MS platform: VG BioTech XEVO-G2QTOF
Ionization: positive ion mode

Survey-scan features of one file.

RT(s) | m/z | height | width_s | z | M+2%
276 | 154.987 | 1.4e2 | 18 | - | -
276 | 130.048 | 1.3e2 | 13 | - | -
277 | 589.258 | 1.8e2 | 15 | - | -
277 | 171.994 | 1.1e2 | 12 | - | -
278 | 590.262 | 3.0e2 | 6 | - | -
278 | 112.018 | 2.1e2 | 26 | - | -
278 | 563.187 | 2.0e2 | 10 | - | -
278 | 177.054 | 1.7e2 | 13 | - | -
278 | 581.218 | 1.4e2 | 7 | - | -
278 | 519.211 | 1.4e2 | 8 | - | -
279 | 111.019 | 3.8e2 | 23 | - | -
279 | 837.292 | 3.3e2 | 16 | - | -
279 | 593.175 | 2.9e2 | 5 | - | -
279 | 653.236 | 2.4e2 | 11 | - | -
279 | 501.199 | 2.0e2 | 6 | - | -
279 | 497.215 | 1.7e2 | 4 | - | -
279 | 618.214 | 1.4e2 | 8 | - | -
279 | 215.104 | 1.3e2 | 13 | - | -
280 | 563.200 | 4.4e2 | 14 | - | -
280 | 491.170 | 3.3e2 | 7 | - | -
280 | 779.265 | 3.0e2 | 5 | - | -
280 | 629.157 | 2.5e2 | 6 | - | -
282 | 646.260 | 4.4e2 | 9 | 1 | -
282 | 665.201 | 4.3e2 | 10 | 1 | -
282 | 684.202 | 3.9e2 | 8 | - | -
282 | 646.284 | 3.7e2 | 9 | - | -
282 | 610.160 | 3.5e2 | 9 | - | -
282 | 547.201 | 3.3e2 | 9 | - | -
282 | 626.152 | 2.1e2 | 16 | - | -
283 | 661.253 | 4.3e2 | 7 | - | -
283 | 627.160 | 3.1e2 | 9 | - | -
283 | 630.283 | 2.7e2 | 5 | - | -
283 | 219.173 | 1.8e2 | 7 | - | -
283 | 590.291 | 1.7e2 | 17 | - | -
285 | 611.184 | 3.4e2 | 4 | - | -
285 | 211.123 | 2.0e2 | 9 | - | -
285 | 285.626 | 1.4e2 | 11 | - | -
285 | 806.325 | 1.2e2 | 15 | - | -
286 | 606.284 | 3.2e2 | 10 | - | -
286 | 593.163 | 2.6e2 | 14 | - | -
